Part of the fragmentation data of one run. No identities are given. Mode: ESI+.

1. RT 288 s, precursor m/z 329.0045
98.984 | 35; 109.104 | 5; 117.000 | 6; 149.019 | 5; 149.060 | 100; 149.098 | 4; 155.137 | 4; 158.945 | 6; 166.134 | 6; 174.899 | 5; 174.988 | 15; 176.998 | 4; 198.043 | 4; 250.998 | 6; 257.003 | 6; 297.303 | 5; 305.104 | 5; 309.067 | 5; 317.048 | 6; 327.202 | 6; 327.265 | 7; 327.292 | 4

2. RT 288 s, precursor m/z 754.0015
228.025 | 13; 245.938 | 13; 259.036 | 9; 261.900 | 9; 267.942 | 9; 337.105 | 17; 339.217 | 10; 355.976 | 11; 357.898 | 8; 359.009 | 10; 365.106 | 7; 432.362 | 8; 463.100 | 13; 572.984 | 8; 579.934 | 13; 613.619 | 8; 660.702 | 9; 711.958 | 100; 712.015 | 13; 712.927 | 13; 712.961 | 11; 713.983 | 18

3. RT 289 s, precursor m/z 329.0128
77.015 | 8; 80.948 | 4; 91.057 | 5; 98.984 | 40; 105.032 | 10; 145.100 | 6; 149.060 | 100; 156.107 | 3; 157.012 | 4; 167.106 | 5; 174.095 | 4; 174.997 | 13; 193.001 | 3; 194.005 | 4; 210.868 | 4; 221.900 | 3; 232.218 | 4; 262.194 | 4; 285.282 | 4; 293.205 | 6; 327.233 | 4; 327.276 | 5

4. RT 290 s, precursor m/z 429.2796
105.035 | 7; 142.944 | 4; 153.051 | 5; 154.989 | 6; 169.028 | 4; 177.123 | 4; 211.118 | 4; 219.136 | 4; 231.097 | 5; 257.068 | 4; 269.007 | 4; 273.998 | 4; 274.176 | 4; 283.934 | 4; 318.112 | 6; 329.036 | 5; 339.069 | 6; 359.189 | 5; 388.891 | 4; 427.095 | 7; 427.308 | 6; 429.284 | 100

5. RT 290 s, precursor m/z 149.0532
105.034 | 100; 106.031 | 6; 112.009 | 5; 121.038 | 6; 137.013 | 9

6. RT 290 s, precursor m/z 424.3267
95.015 | 100; 99.080 | 43; 115.076 | 50; 119.089 | 50; 149.056 | 46; 151.113 | 69; 157.124 | 98; 194.816 | 48; 198.999 | 43; 233.030 | 43; 252.219 | 54; 260.110 | 50; 281.088 | 48; 281.136 | 43; 307.101 | 52; 345.214 | 44; 352.054 | 50; 365.188 | 94; 366.201 | 43; 380.159 | 74; 400.923 | 59; 407.305 | 80

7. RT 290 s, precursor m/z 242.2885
85.086 | 8; 99.043 | 7; 111.114 | 5; 140.105 | 7; 174.984 | 8; 176.987 | 6; 177.124 | 7; 181.151 | 6; 201.984 | 7; 205.157 | 5; 209.055 | 5; 213.081 | 7; 219.054 | 7; 223.173 | 7; 223.204 | 5; 225.070 | 10; 233.106 | 5; 242.285 | 100

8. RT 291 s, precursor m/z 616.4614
117.093 | 60; 161.081 | 18; 171.101 | 14; 175.131 | 40; 181.089 | 19; 220.063 | 14; 233.182 | 33; 241.040 | 18; 285.063 | 15; 291.214 | 19; 301.145 | 25; 337.099 | 59; 338.117 | 24; 350.261 | 17; 357.378 | 13; 369.255 | 18; 477.840 | 15; 594.051 | 14; 598.540 | 14; 599.434 | 44; 600.463 | 24; 616.458 | 100

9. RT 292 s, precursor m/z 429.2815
85.029 | 5; 121.062 | 6; 135.116 | 5; 153.020 | 5; 173.010 | 5; 182.020 | 5; 217.048 | 6; 241.037 | 5; 268.981 | 5; 308.061 | 7; 331.200 | 6; 347.097 | 5; 347.190 | 4; 363.228 | 5; 386.312 | 7; 387.258 | 5; 400.082 | 6; 407.015 | 5; 423.880 | 5; 427.211 | 7; 427.282 | 4; 429.281 | 100

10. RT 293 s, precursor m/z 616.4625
101.093 | 6; 115.072 | 11; 117.089 | 77; 158.100 | 5; 175.057 | 7; 175.129 | 20; 178.023 | 5; 218.104 | 5; 234.177 | 11; 269.890 | 6; 287.983 | 5; 302.300 | 5; 329.220 | 7; 337.102 | 21; 339.034 | 7; 367.276 | 5; 425.252 | 5; 425.324 | 7; 570.031 | 6; 599.436 | 34; 613.330 | 6; 616.469 | 100

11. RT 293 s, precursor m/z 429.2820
83.079 | 8; 149.055 | 9; 183.134 | 7; 215.028 | 7; 227.150 | 7; 242.283 | 5; 256.891 | 7; 259.156 | 6; 265.174 | 7; 270.099 | 9; 295.091 | 5; 319.187 | 6; 321.268 | 6; 326.882 | 6; 334.098 | 6; 341.218 | 6; 361.213 | 9; 369.169 | 6; 373.187 | 5; 388.234 | 6; 427.138 | 12; 429.281 | 100

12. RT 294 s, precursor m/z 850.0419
83.049 | 3; 245.933 | 6; 248.915 | 4; 299.927 | 3; 319.924 | 2; 349.926 | 2; 368.980 | 2; 411.937 | 3; 431.943 | 2; 543.953 | 6; 563.983 | 3; 655.971 | 3; 670.264 | 2; 675.977 | 10; 676.976 | 3; 728.969 | 2; 807.865 | 4; 808.000 | 100; 808.832 | 2; 809.002 | 16; 810.005 | 3; 850.047 | 44

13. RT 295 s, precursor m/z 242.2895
105.030 | 81; 113.061 | 75; 123.080 | 72; 124.118 | 56; 125.048 | 100; 127.040 | 53; 127.116 | 84; 135.079 | 53; 135.114 | 59; 146.996 | 84; 154.949 | 100; 162.053 | 91; 175.026 | 66; 177.006 | 75; 189.089 | 62; 197.188 | 72; 205.181 | 75; 217.013 | 50; 217.939 | 75; 218.994 | 69; 226.985 | 84

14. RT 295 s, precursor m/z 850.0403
181.119 | 2; 183.042 | 2; 245.942 | 6; 247.935 | 2; 320.944 | 3; 439.987 | 2; 471.952 | 4; 563.966 | 3; 675.980 | 7; 695.982 | 2; 736.006 | 2; 791.568 | 2; 807.868 | 2; 807.998 | 100; 808.160 | 2; 809.001 | 13; 810.001 | 3; 847.079 | 3; 850.051 | 39

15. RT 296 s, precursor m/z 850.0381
246.931 | 3; 248.913 | 3; 319.936 | 3; 411.947 | 3; 451.955 | 3; 452.943 | 2; 523.947 | 3; 563.978 | 7; 583.976 | 3; 675.976 | 10; 695.998 | 5; 728.092 | 2; 765.952 | 4; 807.861 | 3; 807.910 | 3; 808.002 | 100; 809.002 | 18; 810.008 | 4; 827.994 | 2; 850.044 | 37

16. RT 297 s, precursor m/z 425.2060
91.021 | 37; 97.100 | 42; 98.061 | 44; 117.095 | 37; 125.134 | 35; 143.046 | 46; 195.075 | 39; 203.089 | 37; 229.039 | 38; 235.147 | 39; 277.946 | 35; 290.054 | 37; 318.189 | 39; 333.184 | 37; 364.084 | 39; 365.132 | 59; 372.029 | 39; 378.468 | 45; 380.882 | 35; 411.262 | 41; 423.236 | 100; 423.375 | 39

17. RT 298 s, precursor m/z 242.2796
85.069 | 43; 135.116 | 31; 157.100 | 61; 172.032 | 100; 183.170 | 63; 188.988 | 35; 191.029 | 49; 195.168 | 37; 209.066 | 55; 213.051 | 41; 223.133 | 37; 225.222 | 55; 231.983 | 33

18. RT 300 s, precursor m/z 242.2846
96.988 | 5; 97.063 | 6; 99.118 | 6; 123.116 | 10; 156.154 | 7; 161.098 | 6; 172.960 | 7; 179.006 | 6; 181.004 | 6; 189.165 | 7; 190.962 | 6; 191.073 | 6; 194.109 | 5; 197.150 | 7; 201.088 | 7; 202.184 | 8; 207.043 | 10; 207.182 | 7; 223.168 | 14; 224.165 | 4; 242.287 | 100

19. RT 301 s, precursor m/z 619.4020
197.025 | 6; 198.964 | 7; 207.109 | 6; 259.151 | 7; 265.947 | 6; 279.196 | 7; 285.950 | 10; 301.188 | 8; 303.185 | 6; 309.955 | 6; 337.105 | 11; 339.117 | 7; 384.158 | 8; 394.876 | 8; 395.971 | 8; 495.156 | 7; 523.783 | 6; 529.588 | 7; 540.003 | 7; 588.373 | 8; 616.446 | 7; 619.405 | 100

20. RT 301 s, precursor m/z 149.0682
87.030 | 18; 105.035 | 100; 106.038 | 12; 121.023 | 25

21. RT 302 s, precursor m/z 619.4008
99.079 | 8; 104.046 | 6; 117.093 | 7; 160.025 | 6; 175.135 | 6; 221.138 | 7; 229.926 | 6; 248.919 | 10; 263.293 | 7; 279.921 | 6; 285.939 | 6; 307.117 | 6; 337.106 | 17; 389.119 | 7; 455.181 | 10; 466.215 | 6; 493.732 | 9; 558.019 | 7; 564.034 | 8; 575.521 | 6; 599.028 | 10; 619.400 | 100

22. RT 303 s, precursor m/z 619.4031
149.056 | 7; 196.031 | 8; 221.939 | 10; 236.996 | 7; 247.975 | 9; 261.109 | 7; 271.164 | 13; 279.033 | 10; 281.320 | 7; 292.309 | 9; 305.046 | 9; 325.060 | 8; 337.099 | 17; 395.313 | 7; 414.984 | 7; 445.020 | 7; 452.043 | 7; 473.106 | 12; 519.880 | 7; 545.101 | 8; 617.024 | 7; 619.409 | 100

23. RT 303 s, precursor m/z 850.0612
125.059 | 4; 175.987 | 4; 243.946 | 3; 245.936 | 8; 247.926 | 4; 299.921 | 5; 319.936 | 4; 431.960 | 3; 451.950 | 4; 520.458 | 3; 563.971 | 10; 579.040 | 3; 583.985 | 4; 614.060 | 3; 627.348 | 4; 656.009 | 3; 675.980 | 11; 795.410 | 4; 808.000 | 100; 809.008 | 21; 810.024 | 6; 850.051 | 21

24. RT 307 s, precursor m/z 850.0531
149.970 | 3; 173.994 | 4; 243.940 | 3; 248.921 | 4; 270.927 | 3; 299.925 | 6; 319.928 | 4; 399.115 | 3; 451.945 | 3; 471.956 | 3; 543.963 | 6; 563.975 | 13; 583.976 | 6; 675.982 | 12; 676.984 | 4; 765.957 | 3; 801.046 | 3; 807.889 | 4; 808.007 | 100; 809.007 | 21; 810.035 | 5; 850.047 | 32

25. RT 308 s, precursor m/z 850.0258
236.993 | 3; 245.934 | 9; 260.999 | 3; 266.929 | 4; 290.928 | 4; 319.932 | 3; 337.113 | 3; 359.942 | 3; 431.951 | 4; 523.942 | 3; 543.963 | 13; 675.977 | 16; 677.001 | 3; 694.010 | 6; 696.961 | 4; 697.014 | 4; 765.956 | 5; 807.868 | 7; 808.004 | 100; 808.989 | 9; 809.998 | 4; 850.033 | 26

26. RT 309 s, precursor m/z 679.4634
126.104 | 5; 163.008 | 5; 203.015 | 5; 227.936 | 5; 243.944 | 5; 262.993 | 4; 283.169 | 4; 337.103 | 37; 337.247 | 4; 364.134 | 4; 365.075 | 5; 365.136 | 100; 366.140 | 37; 367.377 | 6; 383.254 | 6; 485.938 | 5; 591.420 | 5; 597.940 | 19; 599.943 | 7; 621.805 | 5; 641.058 | 4; 679.461 | 61

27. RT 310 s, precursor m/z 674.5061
99.085 | 20; 117.093 | 26; 142.999 | 11; 157.119 | 10; 175.122 | 12; 191.036 | 12; 241.019 | 9; 314.948 | 8; 315.052 | 8; 337.106 | 28; 343.176 | 9; 365.132 | 46; 383.258 | 10; 406.982 | 16; 425.306 | 8; 433.495 | 11; 465.348 | 11; 480.049 | 8; 532.407 | 11; 646.057 | 12; 657.472 | 30; 674.504 | 100

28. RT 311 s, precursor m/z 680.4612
134.015 | 3; 225.012 | 3; 287.156 | 3; 297.209 | 3; 330.922 | 3; 337.103 | 34; 338.104 | 9; 364.168 | 3; 365.080 | 6; 365.136 | 100; 366.139 | 18; 367.131 | 4; 388.936 | 4; 399.028 | 3; 509.163 | 3; 531.368 | 3; 564.492 | 3; 597.950 | 9; 599.944 | 3; 605.947 | 3; 635.368 | 4; 680.464 | 67

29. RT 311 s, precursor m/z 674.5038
80.052 | 7; 117.092 | 19; 163.072 | 8; 175.133 | 30; 231.012 | 6; 233.176 | 18; 291.213 | 8; 308.275 | 7; 309.211 | 8; 337.097 | 18; 349.255 | 17; 365.133 | 49; 397.183 | 6; 425.309 | 10; 431.227 | 7; 499.388 | 6; 581.420 | 7; 657.331 | 6; 657.475 | 12; 658.468 | 12; 659.452 | 6; 674.509 | 100

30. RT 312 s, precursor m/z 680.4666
98.985 | 5; 136.008 | 6; 191.016 | 5; 224.074 | 5; 233.056 | 7; 337.107 | 51; 338.101 | 18; 339.109 | 7; 343.179 | 5; 365.135 | 100; 366.139 | 34; 369.235 | 8; 407.058 | 5; 454.858 | 7; 537.025 | 5; 597.952 | 8; 598.966 | 6; 599.948 | 6; 634.331 | 6; 639.991 | 5; 677.223 | 5; 680.460 | 87

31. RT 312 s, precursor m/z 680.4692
177.111 | 4; 178.997 | 4; 216.903 | 4; 315.888 | 5; 325.249 | 5; 331.209 | 4; 337.104 | 85; 338.101 | 14; 338.233 | 6; 364.993 | 5; 365.137 | 100; 365.235 | 4; 366.138 | 36; 367.144 | 5; 381.245 | 4; 417.854 | 4; 487.179 | 5; 597.943 | 16; 606.001 | 4; 647.015 | 4; 663.425 | 5; 680.463 | 55

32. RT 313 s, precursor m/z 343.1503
93.069 | 4; 95.016 | 15; 96.018 | 3; 98.106 | 5; 105.033 | 11; 109.035 | 3; 129.133 | 3; 135.043 | 4; 148.047 | 3; 151.083 | 4; 152.086 | 4; 163.074 | 100; 164.078 | 7; 164.987 | 3; 173.096 | 4; 190.967 | 5; 238.017 | 3; 265.252 | 3; 319.091 | 5; 325.212 | 3; 325.257 | 23; 341.277 | 3

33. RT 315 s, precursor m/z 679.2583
117.998 | 4; 137.018 | 3; 183.100 | 4; 219.019 | 4; 223.007 | 4; 315.181 | 4; 318.875 | 3; 322.204 | 4; 335.004 | 4; 337.067 | 6; 337.106 | 55; 338.099 | 7; 365.133 | 100; 366.140 | 16; 367.146 | 7; 371.085 | 3; 454.822 | 3; 492.143 | 4; 520.473 | 5; 597.955 | 12; 644.026 | 4; 660.956 | 4

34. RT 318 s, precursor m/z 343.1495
81.070 | 4; 93.072 | 4; 105.034 | 30; 109.100 | 4; 149.048 | 4; 155.005 | 3; 157.092 | 3; 161.132 | 5; 163.077 | 100; 164.081 | 11; 172.942 | 5; 175.116 | 4; 175.154 | 5; 243.062 | 4; 281.894 | 4; 283.021 | 5; 325.248 | 5; 326.259 | 5; 334.755 | 4; 341.174 | 4; 341.248 | 4; 341.264 | 5

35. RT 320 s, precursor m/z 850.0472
175.988 | 8; 181.002 | 4; 181.090 | 3; 245.936 | 5; 246.921 | 4; 255.186 | 3; 299.932 | 5; 319.936 | 4; 359.934 | 4; 467.965 | 3; 543.960 | 3; 563.972 | 5; 675.978 | 9; 693.995 | 4; 807.932 | 10; 808.002 | 100; 808.933 | 3; 809.001 | 11; 810.008 | 9; 821.350 | 3; 828.247 | 3; 850.046 | 26

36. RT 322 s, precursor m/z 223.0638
105.030 | 14; 107.082 | 16; 121.099 | 13; 127.111 | 11; 132.960 | 11; 133.099 | 11; 134.975 | 10; 143.969 | 12; 152.988 | 14; 175.978 | 10; 187.156 | 19; 190.968 | 12; 191.003 | 18; 191.998 | 9; 205.136 | 10; 209.014 | 45; 217.068 | 12; 221.131 | 18; 223.062 | 100

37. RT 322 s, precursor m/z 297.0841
81.070 | 52; 109.067 | 66; 122.105 | 48; 126.063 | 48; 127.114 | 91; 134.938 | 68; 141.131 | 54; 190.970 | 45; 225.044 | 72; 228.995 | 57; 232.934 | 51; 238.124 | 43; 239.197 | 42; 265.020 | 100; 266.999 | 98; 272.183 | 48; 275.078 | 42; 279.182 | 45; 279.232 | 63; 280.198 | 52; 283.033 | 69; 285.037 | 54

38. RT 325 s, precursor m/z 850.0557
175.987 | 3; 245.934 | 5; 246.923 | 3; 299.920 | 3; 319.936 | 5; 391.929 | 3; 453.990 | 3; 462.010 | 3; 496.973 | 3; 543.965 | 3; 563.975 | 3; 675.977 | 13; 697.002 | 3; 705.978 | 3; 767.048 | 3; 787.019 | 3; 806.997 | 3; 807.923 | 6; 808.001 | 100; 809.003 | 16; 809.993 | 3; 850.046 | 31

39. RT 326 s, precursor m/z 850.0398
175.993 | 7; 276.963 | 4; 299.927 | 3; 307.977 | 3; 319.934 | 6; 327.994 | 4; 404.928 | 3; 411.935 | 3; 451.949 | 7; 563.967 | 5; 583.954 | 5; 604.962 | 3; 655.965 | 4; 675.976 | 11; 677.994 | 3; 693.973 | 4; 807.798 | 4; 808.000 | 100; 808.999 | 14; 809.995 | 8; 812.089 | 3; 850.045 | 32

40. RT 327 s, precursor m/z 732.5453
115.079 | 30; 137.057 | 21; 157.015 | 21; 182.982 | 20; 185.080 | 28; 233.181 | 31; 255.225 | 27; 264.964 | 21; 300.147 | 25; 321.243 | 22; 331.214 | 31; 337.259 | 39; 338.085 | 21; 383.248 | 23; 412.190 | 23; 420.777 | 21; 422.969 | 24; 537.190 | 26; 611.539 | 25; 715.529 | 60; 726.192 | 29; 732.547 | 100

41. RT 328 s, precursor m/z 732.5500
115.052 | 10; 117.088 | 21; 167.916 | 9; 175.144 | 8; 176.136 | 10; 233.180 | 10; 264.866 | 10; 316.042 | 9; 320.850 | 10; 337.096 | 15; 365.211 | 9; 376.929 | 9; 415.176 | 8; 478.784 | 10; 494.332 | 12; 568.638 | 9; 592.970 | 10; 599.417 | 9; 635.312 | 9; 715.450 | 10; 728.840 | 12; 732.554 | 100

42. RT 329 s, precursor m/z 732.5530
115.071 | 25; 117.091 | 48; 174.046 | 23; 175.137 | 34; 231.217 | 27; 253.139 | 28; 287.158 | 26; 299.024 | 24; 320.116 | 25; 327.089 | 25; 355.860 | 23; 369.227 | 23; 395.878 | 23; 425.174 | 30; 452.062 | 23; 501.791 | 24; 679.011 | 32; 695.987 | 29; 715.294 | 24; 729.573 | 23; 729.918 | 50; 732.547 | 100

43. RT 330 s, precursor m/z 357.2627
77.007 | 7; 100.123 | 9; 101.069 | 6; 102.972 | 8; 151.065 | 10; 163.074 | 83; 164.075 | 6; 169.044 | 7; 171.195 | 6; 182.089 | 6; 225.086 | 5; 228.051 | 8; 231.134 | 7; 263.214 | 6; 289.172 | 9; 315.002 | 5; 326.216 | 5; 333.060 | 6; 333.216 | 5; 341.243 | 11; 355.283 | 16; 357.261 | 100

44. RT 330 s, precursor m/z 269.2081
85.103 | 7; 97.064 | 6; 99.045 | 5; 107.086 | 11; 133.103 | 5; 151.107 | 6; 170.950 | 8; 178.998 | 6; 180.003 | 6; 211.065 | 7; 229.225 | 4; 231.078 | 7; 235.188 | 7; 251.210 | 9; 269.208 | 100

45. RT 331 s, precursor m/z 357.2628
105.032 | 14; 111.107 | 6; 114.080 | 5; 135.118 | 5; 152.077 | 5; 163.076 | 39; 197.098 | 6; 198.020 | 6; 225.076 | 7; 270.210 | 5; 287.207 | 6; 303.824 | 6; 306.905 | 6; 307.148 | 5; 313.124 | 5; 316.867 | 5; 331.297 | 6; 332.313 | 6; 341.247 | 10; 355.266 | 15; 355.307 | 7; 357.259 | 100

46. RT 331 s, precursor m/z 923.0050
229.920 | 5; 245.933 | 4; 247.932 | 15; 250.910 | 7; 299.923 | 4; 319.933 | 6; 321.930 | 15; 339.940 | 6; 341.932 | 5; 433.942 | 5; 451.955 | 6; 453.950 | 9; 545.948 | 7; 563.965 | 4; 565.964 | 18; 657.963 | 5; 675.982 | 4; 677.973 | 36; 678.988 | 4; 789.988 | 50; 790.993 | 7; 923.012 | 100

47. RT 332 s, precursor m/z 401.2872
101.067 | 5; 129.020 | 15; 157.011 | 13; 161.022 | 4; 169.012 | 4; 171.016 | 5; 179.007 | 5; 185.079 | 26; 217.036 | 5; 228.079 | 5; 241.210 | 7; 259.152 | 6; 336.897 | 6; 361.238 | 5; 381.128 | 5; 382.842 | 7; 392.693 | 6; 399.086 | 7; 399.124 | 9; 399.252 | 5; 399.321 | 12; 401.283 | 100

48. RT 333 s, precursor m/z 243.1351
105.016 | 2; 105.037 | 2; 122.102 | 2; 123.082 | 2; 130.074 | 2; 148.041 | 2; 181.155 | 2; 186.009 | 2; 189.125 | 2; 197.188 | 4; 198.096 | 2; 201.180 | 1; 204.053 | 2; 213.002 | 2; 222.061 | 2; 225.184 | 1; 243.135 | 100

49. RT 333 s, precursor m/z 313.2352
105.032 | 7; 106.034 | 2; 141.133 | 2; 149.060 | 100; 150.061 | 5; 151.071 | 2; 154.095 | 2; 167.146 | 2; 277.211 | 3; 282.093 | 2; 295.224 | 2; 311.259 | 4; 313.234 | 82

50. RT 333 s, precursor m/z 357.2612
83.086 | 2; 95.016 | 5; 105.033 | 5; 109.106 | 2; 123.041 | 2; 124.850 | 2; 150.030 | 3; 163.074 | 14; 181.036 | 2; 207.138 | 3; 269.226 | 3; 274.905 | 2; 275.165 | 2; 293.056 | 2; 315.217 | 2; 332.307 | 2; 332.876 | 2; 340.179 | 2; 341.227 | 3; 341.259 | 4; 355.277 | 5; 357.261 | 100

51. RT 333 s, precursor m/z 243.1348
85.100 | 2; 97.099 | 2; 99.115 | 1; 107.063 | 1; 113.060 | 1; 119.960 | 1; 136.041 | 2; 141.060 | 1; 172.952 | 1; 187.154 | 2; 203.058 | 1; 204.018 | 1; 213.002 | 1; 228.112 | 1; 228.207 | 1; 237.028 | 1; 239.086 | 2; 241.179 | 1; 243.135 | 100

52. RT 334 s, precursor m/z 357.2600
83.088 | 2; 107.084 | 2; 109.103 | 2; 111.062 | 2; 112.071 | 2; 133.031 | 2; 163.076 | 31; 163.110 | 2; 173.056 | 2; 176.141 | 2; 197.084 | 3; 204.102 | 2; 209.141 | 2; 222.231 | 3; 249.165 | 3; 265.856 | 2; 332.265 | 2; 333.166 | 2; 341.244 | 2; 355.229 | 2; 355.287 | 7; 357.259 | 100

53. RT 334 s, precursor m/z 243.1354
79.021 | 2; 81.065 | 2; 85.085 | 2; 85.102 | 5; 95.086 | 1; 111.966 | 2; 121.099 | 2; 145.099 | 1; 159.962 | 2; 168.970 | 3; 174.091 | 3; 184.175 | 2; 193.097 | 2; 198.194 | 2; 207.092 | 1; 213.918 | 2; 216.140 | 2; 218.958 | 2; 227.084 | 2; 227.203 | 2; 231.096 | 3; 243.135 | 100

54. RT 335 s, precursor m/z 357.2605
83.086 | 6; 85.026 | 3; 105.031 | 3; 124.127 | 2; 157.027 | 4; 163.074 | 23; 167.102 | 2; 187.070 | 3; 241.077 | 2; 245.225 | 2; 276.919 | 3; 304.879 | 3; 317.134 | 3; 322.993 | 2; 323.233 | 4; 324.259 | 2; 333.043 | 2; 333.314 | 2; 339.240 | 8; 341.244 | 6; 355.246 | 2; 357.260 | 100

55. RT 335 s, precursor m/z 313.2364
79.052 | 5; 97.099 | 2; 105.032 | 6; 149.058 | 100; 157.129 | 2; 190.962 | 2; 197.147 | 3; 204.180 | 3; 209.137 | 2; 211.094 | 2; 227.110 | 3; 257.143 | 3; 265.088 | 2; 272.998 | 2; 276.231 | 3; 279.228 | 5; 287.017 | 2; 295.218 | 3; 311.263 | 3; 313.234 | 83

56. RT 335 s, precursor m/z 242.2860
79.021 | 2; 83.048 | 1; 85.104 | 2; 127.152 | 1; 130.978 | 2; 131.975 | 2; 136.928 | 1; 146.102 | 2; 147.003 | 1; 158.098 | 1; 164.148 | 1; 179.005 | 2; 183.103 | 1; 187.120 | 1; 187.839 | 2; 190.962 | 2; 195.970 | 2; 220.013 | 1; 220.206 | 2; 237.182 | 2; 242.283 | 100

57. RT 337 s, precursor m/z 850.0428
167.176 | 3; 176.994 | 4; 232.920 | 3; 317.936 | 4; 319.938 | 3; 355.212 | 3; 359.157 | 3; 359.947 | 3; 388.980 | 3; 411.941 | 5; 469.070 | 3; 471.962 | 3; 543.967 | 6; 655.156 | 3; 675.987 | 6; 696.967 | 3; 720.817 | 3; 807.890 | 5; 808.001 | 100; 808.275 | 3; 809.008 | 26; 850.048 | 26

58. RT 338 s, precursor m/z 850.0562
175.991 | 6; 245.010 | 4; 248.917 | 5; 299.927 | 4; 339.941 | 6; 344.928 | 6; 359.944 | 6; 451.955 | 4; 456.955 | 5; 500.997 | 4; 543.955 | 13; 563.970 | 5; 573.591 | 4; 583.326 | 3; 583.967 | 5; 675.978 | 17; 695.984 | 10; 807.905 | 6; 807.998 | 100; 808.998 | 22; 810.012 | 6; 850.047 | 34

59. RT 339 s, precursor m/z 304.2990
91.054 | 18; 125.096 | 5; 137.008 | 4; 148.899 | 4; 157.002 | 8; 212.240 | 31; 213.239 | 5; 213.268 | 8; 225.189 | 9; 238.912 | 4; 241.216 | 4; 259.118 | 3; 260.008 | 6; 263.898 | 3; 276.992 | 6; 285.306 | 5; 292.021 | 5; 302.305 | 20; 304.302 | 100

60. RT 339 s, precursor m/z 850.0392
175.988 | 4; 189.054 | 3; 194.002 | 6; 245.934 | 5; 318.915 | 3; 319.932 | 6; 320.919 | 2; 391.941 | 3; 431.907 | 2; 471.964 | 6; 523.952 | 5; 543.958 | 3; 563.971 | 3; 583.378 | 3; 628.995 | 2; 675.966 | 10; 676.979 | 3; 693.985 | 3; 696.000 | 4; 808.001 | 100; 809.006 | 25; 850.050 | 33

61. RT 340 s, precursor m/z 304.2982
95.083 | 6; 107.072 | 4; 113.061 | 18; 151.111 | 8; 153.072 | 5; 156.035 | 9; 161.082 | 9; 173.092 | 5; 212.241 | 13; 213.230 | 4; 218.011 | 5; 221.031 | 5; 247.108 | 8; 254.912 | 7; 260.115 | 4; 265.004 | 8; 268.936 | 4; 285.161 | 8; 287.158 | 4; 299.972 | 4; 302.309 | 5; 304.297 | 100

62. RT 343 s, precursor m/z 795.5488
117.090 | 4; 194.984 | 5; 305.134 | 6; 307.015 | 5; 336.350 | 5; 337.127 | 5; 353.878 | 4; 389.253 | 6; 394.874 | 5; 397.048 | 4; 451.096 | 4; 469.068 | 4; 584.778 | 5; 597.027 | 4; 617.047 | 4; 659.209 | 4; 659.316 | 4; 701.190 | 4; 733.052 | 4; 779.236 | 6; 791.594 | 8; 795.549 | 100

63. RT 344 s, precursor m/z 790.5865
117.094 | 12; 175.132 | 20; 191.129 | 14; 196.909 | 23; 207.968 | 15; 210.893 | 16; 233.176 | 15; 308.676 | 13; 324.845 | 15; 341.177 | 12; 383.244 | 16; 391.018 | 17; 406.244 | 13; 476.199 | 19; 504.265 | 15; 591.184 | 15; 592.308 | 13; 677.354 | 12; 732.497 | 13; 747.932 | 36; 773.588 | 14; 790.579 | 100

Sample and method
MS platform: maXis
Study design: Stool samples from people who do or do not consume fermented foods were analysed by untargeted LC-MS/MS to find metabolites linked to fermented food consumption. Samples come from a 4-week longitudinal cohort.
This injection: run type: blank
Title: Danone fermentation study
Keywords: fecal, fermentation, fermented foods
MassIVE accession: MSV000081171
